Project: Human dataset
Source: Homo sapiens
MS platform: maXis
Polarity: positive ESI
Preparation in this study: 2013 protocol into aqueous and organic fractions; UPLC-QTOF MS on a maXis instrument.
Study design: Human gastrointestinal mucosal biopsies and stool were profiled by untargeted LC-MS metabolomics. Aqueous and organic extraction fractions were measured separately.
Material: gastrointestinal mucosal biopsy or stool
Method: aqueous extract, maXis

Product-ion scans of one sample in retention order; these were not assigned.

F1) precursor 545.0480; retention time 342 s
124.080, 383
133.086, 999
139.032, 270
144.077, 363
152.061, 244
166.088, 532
177.112, 594
188.103, 728
210.118, 224
232.128, 295
233.069, 226
251.076, 286
262.126, 224
277.093, 237
287.149, 233
481.263, 213
543.296, 341
545.047, 707

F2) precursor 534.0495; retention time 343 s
102.068, 390
124.082, 465
133.086, 999
137.049, 170
137.065, 183
144.075, 334
146.094, 367
155.098, 157
166.087, 189
168.104, 193
175.096, 168
177.112, 607
188.101, 298
196.089, 202
221.136, 236
233.070, 227
532.292, 184
532.532, 167

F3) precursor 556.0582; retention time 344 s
102.068, 299
133.086, 747
144.076, 999
146.093, 337
166.088, 413
174.073, 273
177.111, 874
190.120, 270
196.084, 236
210.114, 210
218.096, 225
221.135, 208
233.067, 208
331.173, 208
525.294, 360
554.295, 242
554.542, 410
556.058, 486

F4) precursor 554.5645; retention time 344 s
102.068, 234
124.082, 437
131.061, 252
133.085, 514
139.032, 221
139.052, 192
144.076, 558
145.020, 139
146.094, 200
166.090, 233
174.074, 212
177.111, 999
178.114, 136
188.101, 381
196.085, 169
221.139, 256
277.095, 154
437.233, 285

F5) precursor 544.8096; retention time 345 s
102.068, 859
117.089, 160
124.079, 601
133.086, 999
144.076, 393
145.019, 197
146.095, 297
152.056, 141
155.101, 244
161.043, 260
166.086, 228
168.108, 349
174.067, 168
177.113, 760
196.087, 189
232.122, 164
254.141, 170
437.230, 162

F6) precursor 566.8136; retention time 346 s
102.068, 278
124.078, 251
131.059, 183
133.086, 999
144.077, 558
146.095, 223
161.045, 263
166.089, 312
174.073, 298
177.112, 591
188.103, 244
196.085, 294
221.137, 205
233.071, 270
251.075, 200
262.121, 184
277.094, 210
566.811, 651

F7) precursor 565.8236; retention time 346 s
113.063, 211
124.081, 309
131.064, 181
133.086, 999
134.093, 324
137.063, 197
144.075, 818
146.094, 270
152.059, 184
166.089, 589
174.073, 250
177.111, 842
188.103, 414
190.121, 174
221.137, 256
265.157, 212
375.193, 190
564.064, 172

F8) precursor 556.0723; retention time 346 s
102.069, 365
111.073, 194
124.081, 327
131.062, 170
133.086, 999
134.089, 180
139.052, 198
144.074, 208
145.019, 160
146.093, 195
155.098, 242
161.066, 148
174.071, 202
175.103, 136
177.111, 646
188.103, 177
221.140, 193
554.294, 174

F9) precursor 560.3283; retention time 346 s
102.068, 811
111.043, 211
124.082, 341
130.046, 237
133.087, 999
144.076, 786
146.092, 566
155.097, 700
166.088, 260
174.075, 332
177.112, 814
188.102, 408
196.081, 357
218.093, 225
221.141, 360
437.231, 549
525.284, 259
548.793, 223

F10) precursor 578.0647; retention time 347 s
124.082, 971
131.059, 423
133.086, 999
144.076, 880
146.096, 342
152.057, 280
155.099, 291
166.089, 625
168.102, 308
177.113, 786
189.042, 260
210.115, 391
221.135, 526
481.264, 260
569.315, 432
574.819, 271
576.312, 516
578.064, 591

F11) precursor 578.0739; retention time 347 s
102.065, 204
124.081, 808
133.085, 992
138.034, 245
144.076, 770
146.093, 248
166.090, 627
174.071, 223
177.113, 999
188.101, 308
190.120, 204
196.084, 334
221.137, 205
525.290, 303
569.307, 300
576.305, 275
576.561, 340
578.071, 569

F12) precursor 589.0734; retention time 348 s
102.068, 338
124.083, 240
131.056, 218
133.086, 597
139.033, 209
144.076, 535
166.090, 503
174.070, 185
177.112, 644
188.102, 309
210.116, 313
221.139, 305
262.124, 227
437.240, 172
481.257, 163
587.318, 324
587.569, 341
589.072, 999

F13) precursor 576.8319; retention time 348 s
102.068, 286
124.082, 310
133.086, 999
137.064, 112
144.074, 239
146.094, 159
155.098, 156
166.087, 484
168.107, 230
174.073, 127
177.111, 604
188.099, 141
199.124, 176
218.099, 114
221.138, 152
262.121, 146
437.232, 108
481.253, 136

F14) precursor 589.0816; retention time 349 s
102.067, 307
111.075, 116
124.080, 270
130.048, 106
131.061, 103
133.085, 999
144.078, 332
146.092, 145
155.097, 111
166.089, 206
168.108, 134
177.112, 594
188.102, 206
196.088, 150
221.138, 135
233.074, 108
349.178, 107
393.207, 135

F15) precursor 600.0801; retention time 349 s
131.059, 128
133.086, 999
144.077, 515
146.093, 145
166.089, 430
168.105, 137
174.070, 146
177.111, 538
188.102, 231
210.118, 140
221.137, 143
232.124, 135
262.123, 130
393.211, 133
525.286, 202
598.321, 308
598.576, 247
600.083, 768

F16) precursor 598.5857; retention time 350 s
102.067, 289
110.073, 203
124.082, 185
133.086, 999
137.063, 192
144.077, 556
146.093, 210
152.060, 228
166.089, 520
174.072, 184
177.111, 866
178.113, 202
183.056, 155
188.101, 303
221.137, 447
233.070, 157
481.259, 205
598.584, 252

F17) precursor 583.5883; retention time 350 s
102.068, 249
124.080, 263
131.055, 159
133.086, 999
136.074, 197
144.077, 333
146.096, 241
166.092, 244
168.108, 208
174.072, 156
177.113, 408
188.100, 174
196.089, 272
210.111, 143
221.136, 159
262.126, 219
569.304, 138
581.657, 163

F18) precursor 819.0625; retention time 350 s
110.072, 235
120.081, 299
171.113, 274
199.107, 370
209.103, 105
221.112, 203
238.125, 111
282.143, 166
300.156, 150
318.164, 999
319.166, 180
337.198, 336
365.191, 181
408.232, 144
436.229, 164
465.241, 154
622.293, 105
785.366, 88

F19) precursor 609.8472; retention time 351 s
102.069, 541
117.042, 162
124.080, 196
133.087, 999
144.076, 584
146.092, 190
152.060, 249
166.089, 472
168.106, 209
174.073, 152
177.112, 540
188.102, 260
207.781, 157
221.137, 251
349.183, 163
437.235, 183
481.253, 146
609.839, 154

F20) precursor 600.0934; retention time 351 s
102.068, 585
110.073, 82
111.075, 92
117.090, 89
122.063, 90
124.080, 332
133.086, 999
144.075, 320
146.094, 495
155.099, 166
166.087, 127
168.105, 137
174.072, 89
175.092, 105
177.112, 665
188.102, 138
233.075, 82
598.321, 165

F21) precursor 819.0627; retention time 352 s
110.072, 257
120.081, 449
164.119, 96
171.112, 278
199.108, 529
203.103, 102
209.102, 165
221.112, 192
231.098, 112
282.142, 285
300.156, 158
318.165, 999
319.167, 183
337.197, 245
365.192, 293
408.235, 165
436.228, 265
465.234, 158

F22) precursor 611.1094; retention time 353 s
102.068, 413
120.082, 135
124.079, 551
133.086, 999
136.073, 85
144.076, 263
146.093, 301
166.091, 126
168.106, 220
175.093, 95
177.111, 639
178.114, 87
188.104, 125
196.081, 88
199.123, 126
210.111, 98
221.136, 119
569.305, 104

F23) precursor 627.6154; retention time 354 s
102.068, 383
110.071, 109
117.090, 118
124.081, 313
133.086, 999
144.076, 341
146.093, 257
155.096, 125
166.089, 390
168.106, 110
174.071, 109
177.112, 593
188.105, 165
210.116, 118
221.136, 223
481.256, 143
569.305, 95
613.335, 101

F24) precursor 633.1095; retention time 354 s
102.068, 646
124.081, 325
133.087, 999
134.091, 145
144.075, 653
146.094, 365
152.060, 207
155.096, 209
166.090, 280
168.107, 173
174.071, 145
175.090, 155
177.111, 858
188.100, 251
210.112, 220
221.136, 157
254.141, 206
481.260, 136

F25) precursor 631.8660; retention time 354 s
102.068, 386
124.080, 229
131.064, 101
133.086, 999
134.090, 84
144.077, 233
146.096, 273
155.099, 147
159.100, 78
166.088, 318
174.071, 96
177.112, 461
188.102, 220
221.136, 255
254.139, 70
262.123, 77
437.234, 71
569.327, 105

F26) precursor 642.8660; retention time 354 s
102.067, 333
124.081, 239
131.061, 180
133.086, 999
144.076, 676
146.094, 363
152.057, 250
155.097, 231
166.089, 828
168.107, 188
174.070, 185
177.111, 969
188.102, 701
196.084, 237
210.114, 322
221.135, 302
232.128, 232
243.120, 260

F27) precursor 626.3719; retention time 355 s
102.068, 260
110.071, 131
124.081, 389
133.087, 563
136.076, 155
144.076, 244
146.094, 255
166.089, 235
168.106, 175
177.110, 344
196.086, 109
210.115, 110
221.136, 133
437.235, 108
525.301, 112
541.003, 173
623.031, 999
624.033, 444

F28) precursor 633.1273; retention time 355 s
102.068, 458
111.074, 70
124.080, 429
133.086, 999
134.088, 109
144.075, 241
146.094, 259
155.097, 248
166.089, 203
168.108, 83
174.073, 90
177.111, 583
188.104, 149
190.117, 90
196.090, 90
221.138, 98
254.143, 91
631.596, 89

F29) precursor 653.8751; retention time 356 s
102.068, 218
124.081, 198
131.059, 151
133.086, 999
144.076, 544
146.094, 162
152.059, 139
155.099, 210
166.089, 469
177.113, 648
178.114, 100
188.102, 342
210.115, 172
221.139, 271
232.129, 129
375.198, 104
437.231, 101
613.332, 113

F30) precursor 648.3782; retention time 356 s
102.067, 261
124.080, 362
131.069, 93
133.086, 999
144.077, 568
146.093, 196
155.097, 213
166.089, 427
168.107, 200
177.112, 886
178.116, 191
188.105, 174
210.116, 132
221.138, 194
331.168, 116
393.208, 183
437.236, 113
525.285, 115

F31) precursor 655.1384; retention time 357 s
102.068, 490
117.091, 69
124.081, 388
133.086, 999
134.088, 78
144.077, 254
146.094, 347
155.098, 179
166.090, 224
168.107, 88
174.069, 63
175.089, 75
177.112, 672
188.103, 136
199.123, 63
210.116, 62
221.137, 126
525.283, 68

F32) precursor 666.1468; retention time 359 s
102.067, 774
117.093, 95
124.080, 479
133.086, 999
144.076, 302
146.093, 353
155.099, 231
166.089, 339
168.105, 142
175.099, 119
177.112, 760
188.102, 127
210.114, 128
219.123, 107
221.138, 202
232.126, 89
239.142, 86
657.361, 86

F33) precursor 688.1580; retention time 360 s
102.068, 364
115.077, 60
124.080, 373
131.070, 67
133.086, 999
144.076, 198
146.094, 187
155.099, 230
166.090, 159
168.105, 96
177.111, 486
178.116, 78
188.103, 93
199.126, 67
210.115, 81
221.138, 156
686.383, 76
686.636, 74

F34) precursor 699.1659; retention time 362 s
102.068, 544
111.074, 70
117.091, 91
124.081, 474
131.060, 137
133.086, 999
144.077, 260
146.093, 314
155.099, 264
166.090, 218
168.107, 93
175.093, 79
177.112, 657
188.102, 89
210.115, 117
221.138, 199
254.141, 84
697.633, 81

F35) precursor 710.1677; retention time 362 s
102.068, 396
124.081, 358
131.069, 140
133.086, 999
144.077, 260
146.094, 317
155.098, 228
166.089, 210
174.071, 85
175.095, 139
177.112, 909
188.102, 141
190.120, 100
196.086, 85
210.114, 132
221.138, 106
232.127, 108
254.142, 112

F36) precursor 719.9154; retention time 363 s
102.068, 375
117.090, 65
124.080, 493
133.086, 999
134.090, 88
144.077, 291
146.094, 294
155.098, 198
166.089, 221
168.108, 91
175.097, 66
177.112, 660
178.114, 85
188.102, 184
199.122, 70
210.116, 144
221.139, 153
232.128, 78

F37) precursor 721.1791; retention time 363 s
102.068, 374
124.080, 358
131.071, 92
133.086, 999
144.077, 217
146.093, 324
155.098, 184
166.090, 209
168.107, 80
175.093, 87
177.112, 566
188.101, 96
210.116, 97
221.137, 161
232.128, 79
254.141, 74
265.164, 67
719.646, 78

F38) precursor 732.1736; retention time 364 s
102.069, 293
117.092, 97
124.081, 377
133.086, 999
134.091, 99
144.077, 193
146.094, 272
155.099, 219
166.090, 224
168.106, 111
174.073, 79
175.095, 121
177.112, 556
188.102, 98
210.115, 124
221.137, 161
265.163, 79
730.658, 75

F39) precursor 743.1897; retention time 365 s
102.068, 354
117.091, 80
120.082, 78
124.081, 438
133.087, 999
134.090, 82
144.077, 257
146.092, 265
155.098, 234
159.094, 109
166.089, 218
168.107, 127
175.095, 102
177.112, 662
188.103, 129
221.137, 199
232.129, 122
741.660, 86

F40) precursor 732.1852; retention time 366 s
102.068, 352
124.080, 317
131.068, 90
133.086, 999
140.031, 82
144.076, 394
146.094, 360
155.098, 275
166.089, 204
168.104, 110
177.113, 731
188.103, 163
196.082, 83
199.124, 96
210.115, 105
219.123, 98
221.137, 182
730.644, 146

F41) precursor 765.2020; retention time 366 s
102.068, 367
124.081, 298
133.086, 999
134.091, 97
144.077, 307
146.093, 243
155.099, 221
166.089, 308
168.107, 99
175.096, 92
177.112, 779
188.102, 172
210.115, 121
221.137, 224
232.129, 91
254.143, 79
265.162, 76
763.672, 79

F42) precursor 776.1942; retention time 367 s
102.068, 310
117.091, 60
124.081, 290
131.070, 96
133.086, 999
144.077, 277
146.094, 273
155.099, 240
166.089, 171
168.107, 126
175.092, 79
177.112, 771
188.102, 146
190.119, 68
199.125, 98
210.113, 122
221.137, 202
776.187, 360

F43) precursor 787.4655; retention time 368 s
102.068, 343
117.091, 78
124.080, 420
133.087, 999
134.089, 101
144.077, 362
146.094, 323
155.099, 235
166.089, 180
168.106, 162
175.092, 94
177.112, 784
188.102, 194
199.124, 87
210.114, 72
221.137, 195
232.128, 91
265.162, 73

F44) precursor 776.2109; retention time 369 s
102.068, 332
124.081, 370
131.070, 94
133.086, 999
134.088, 95
144.076, 190
146.093, 337
155.097, 175
166.090, 187
175.097, 96
177.112, 676
188.103, 203
196.084, 119
199.124, 100
210.113, 106
219.121, 105
221.138, 233
774.679, 145

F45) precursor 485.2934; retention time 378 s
102.068, 999
131.059, 335
133.085, 678
137.063, 343
139.050, 309
146.092, 284
152.057, 333
174.072, 554
177.110, 700
178.117, 265
196.087, 737
205.016, 280
207.053, 277
218.100, 328
240.114, 433
262.120, 418
277.094, 362
314.148, 284

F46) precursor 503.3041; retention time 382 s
102.068, 848
124.081, 506
131.059, 320
133.086, 999
145.016, 274
146.092, 516
152.060, 490
162.043, 194
166.088, 201
174.071, 375
177.112, 670
189.044, 208
196.085, 275
207.055, 233
218.098, 193
221.134, 239
233.067, 307
481.259, 199

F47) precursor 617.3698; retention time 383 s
102.067, 454
124.080, 548
133.086, 999
144.077, 444
145.017, 101
146.093, 266
155.099, 176
161.046, 97
166.089, 250
168.107, 118
177.112, 711
188.103, 163
189.043, 99
221.136, 146
233.069, 141
277.095, 133
525.289, 116
540.005, 183

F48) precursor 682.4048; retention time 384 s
102.068, 327
113.059, 116
124.080, 441
133.086, 999
134.090, 103
144.076, 494
146.093, 372
155.099, 122
166.089, 318
168.106, 117
177.112, 625
188.102, 155
190.118, 132
199.126, 95
210.115, 270
221.137, 174
232.129, 142
277.096, 97

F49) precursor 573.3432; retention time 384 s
102.067, 564
117.093, 116
124.080, 615
131.059, 149
133.087, 999
137.061, 120
144.077, 363
146.093, 295
152.057, 178
155.098, 168
166.088, 154
168.107, 192
174.072, 221
177.112, 568
196.085, 159
221.139, 119
233.068, 123
569.310, 145

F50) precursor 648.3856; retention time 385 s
102.068, 587
124.081, 355
131.067, 98
133.086, 999
134.090, 91
144.077, 388
146.093, 368
155.098, 144
166.090, 260
168.107, 101
175.093, 79
177.112, 695
188.104, 194
210.112, 76
221.138, 186
232.126, 105
613.332, 97
614.348, 79

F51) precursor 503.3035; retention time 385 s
102.068, 517
124.079, 501
131.058, 433
133.085, 999
137.063, 259
139.032, 425
144.078, 381
146.094, 361
152.059, 450
174.073, 515
175.084, 244
177.111, 684
189.044, 256
196.082, 593
233.068, 650
254.143, 293
277.096, 323
480.243, 266

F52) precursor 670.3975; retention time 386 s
102.068, 416
124.081, 430
133.086, 999
144.077, 339
146.093, 243
155.099, 180
166.090, 295
175.093, 126
177.111, 683
188.103, 178
190.120, 88
210.113, 149
221.138, 171
232.126, 125
233.071, 131
254.142, 117
613.334, 138
657.367, 113

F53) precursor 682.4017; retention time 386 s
102.068, 443
124.080, 601
131.068, 131
133.086, 999
144.076, 497
146.093, 403
155.099, 161
166.090, 434
168.106, 146
175.095, 124
177.111, 644
188.102, 367
210.116, 311
221.137, 208
232.128, 235
254.144, 146
525.292, 126
657.368, 132

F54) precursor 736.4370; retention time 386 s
102.068, 239
124.081, 308
133.086, 999
144.076, 690
146.094, 402
155.100, 238
166.089, 743
168.107, 182
177.112, 902
178.118, 182
188.102, 459
210.112, 365
221.139, 236
232.128, 250
233.070, 178
254.140, 196
265.140, 273
525.289, 183

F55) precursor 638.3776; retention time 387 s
102.069, 541
124.081, 270
133.086, 999
144.076, 475
146.092, 377
152.060, 135
161.046, 168
166.090, 454
168.107, 161
177.112, 872
188.102, 312
210.113, 177
221.138, 283
232.129, 216
233.069, 140
254.141, 167
481.257, 157
551.305, 152

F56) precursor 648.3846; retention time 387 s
102.068, 357
124.081, 523
131.063, 224
133.086, 999
137.066, 160
144.077, 603
146.094, 326
152.057, 189
155.098, 153
166.090, 567
174.072, 132
177.111, 809
178.115, 157
188.102, 163
190.117, 205
221.138, 160
233.068, 189
525.285, 155

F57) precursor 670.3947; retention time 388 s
102.068, 416
124.080, 539
133.086, 999
137.064, 138
144.077, 331
146.093, 310
152.058, 177
155.103, 188
166.091, 293
168.106, 168
174.069, 172
175.093, 140
177.112, 667
188.102, 199
210.115, 180
221.138, 217
525.284, 146
657.374, 140

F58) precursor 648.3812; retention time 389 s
102.068, 447
124.081, 402
131.060, 109
133.086, 999
137.060, 129
139.033, 103
144.077, 250
146.094, 366
155.098, 132
166.089, 247
177.112, 776
188.103, 142
190.120, 131
221.137, 179
233.068, 144
262.124, 152
375.193, 109
393.208, 107

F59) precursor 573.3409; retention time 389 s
102.068, 374
124.080, 336
131.060, 164
133.086, 999
137.061, 192
144.077, 395
146.094, 387
174.073, 161
177.111, 468
188.101, 214
189.042, 211
196.085, 409
210.118, 151
232.128, 154
233.069, 264
240.110, 153
251.081, 159
437.236, 152

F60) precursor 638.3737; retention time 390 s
102.069, 486
124.081, 612
131.059, 134
133.086, 999
137.046, 141
139.033, 269
144.076, 460
146.093, 427
166.090, 600
168.106, 245
174.071, 124
175.087, 156
177.112, 839
188.105, 212
210.116, 234
232.128, 172
393.205, 175
623.328, 152

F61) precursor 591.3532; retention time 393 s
102.067, 736
124.080, 600
133.086, 999
144.076, 385
146.094, 228
155.099, 270
161.045, 338
166.088, 758
168.105, 241
174.072, 231
175.094, 269
177.111, 920
188.102, 304
196.084, 249
210.113, 273
232.127, 220
233.065, 398
481.263, 249

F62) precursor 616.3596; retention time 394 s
102.068, 595
124.080, 423
131.060, 149
133.086, 999
134.087, 139
144.077, 335
146.092, 157
161.043, 173
166.092, 255
177.112, 510
178.116, 161
188.101, 141
210.116, 251
221.139, 155
233.067, 292
277.093, 161
595.326, 149
613.333, 140

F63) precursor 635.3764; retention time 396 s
102.067, 415
124.079, 438
133.086, 999
137.058, 189
144.077, 610
145.019, 281
146.094, 570
152.057, 393
166.088, 321
174.070, 177
175.089, 204
177.110, 672
183.057, 237
188.104, 174
196.079, 283
210.115, 198
393.212, 212
525.287, 195

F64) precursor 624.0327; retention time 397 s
477.988, 47
540.005, 140
558.016, 48
622.029, 999

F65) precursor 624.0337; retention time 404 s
477.989, 51
540.004, 139
558.014, 47
622.028, 999

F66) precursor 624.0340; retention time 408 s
477.989, 54
540.005, 127
558.015, 41
622.029, 999

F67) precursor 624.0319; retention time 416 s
477.988, 53
540.004, 144
558.015, 47
622.029, 999

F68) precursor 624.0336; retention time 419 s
393.970, 44
477.989, 65
540.006, 129
558.016, 48
622.030, 999

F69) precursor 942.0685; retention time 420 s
120.081, 999
129.102, 590
173.129, 286
216.097, 485
227.102, 202
228.134, 205
259.104, 197
277.118, 194
286.138, 190
356.145, 283
630.923, 186
716.441, 221
772.990, 192
823.508, 214
824.003, 484
824.508, 211
840.388, 345
889.029, 301

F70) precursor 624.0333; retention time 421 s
477.988, 59
540.005, 126
558.015, 61
622.029, 999

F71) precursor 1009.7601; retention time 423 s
120.082, 999
129.102, 446
136.075, 430
173.130, 261
201.120, 255
215.137, 271
216.097, 321
227.103, 385
259.105, 473
292.125, 261
299.135, 433
345.143, 263
716.442, 519
716.943, 410
773.483, 327
823.504, 369
824.026, 274
840.387, 258

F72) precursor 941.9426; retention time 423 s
120.081, 999
129.102, 570
159.075, 337
187.067, 327
188.102, 386
207.113, 316
215.135, 482
216.097, 680
242.151, 630
259.105, 443
286.136, 319
317.143, 392
573.872, 322
716.940, 377
717.443, 489
773.476, 325
823.503, 612
824.007, 604

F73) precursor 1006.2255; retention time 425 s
102.057, 348
120.079, 999
129.102, 537
188.101, 287
201.122, 319
216.100, 343
227.104, 306
249.126, 257
259.105, 408
299.130, 275
309.126, 248
476.758, 289
716.437, 315
716.941, 273
824.012, 329
840.373, 374
894.483, 241
953.460, 262

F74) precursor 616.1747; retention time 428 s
102.069, 34
124.080, 59
137.058, 66
185.825, 37
201.069, 35
203.097, 35
220.852, 41
313.109, 34
364.177, 35
416.717, 34
498.154, 105
545.043, 35
555.169, 74
557.159, 489
558.164, 244
559.172, 49
614.185, 79
616.173, 999
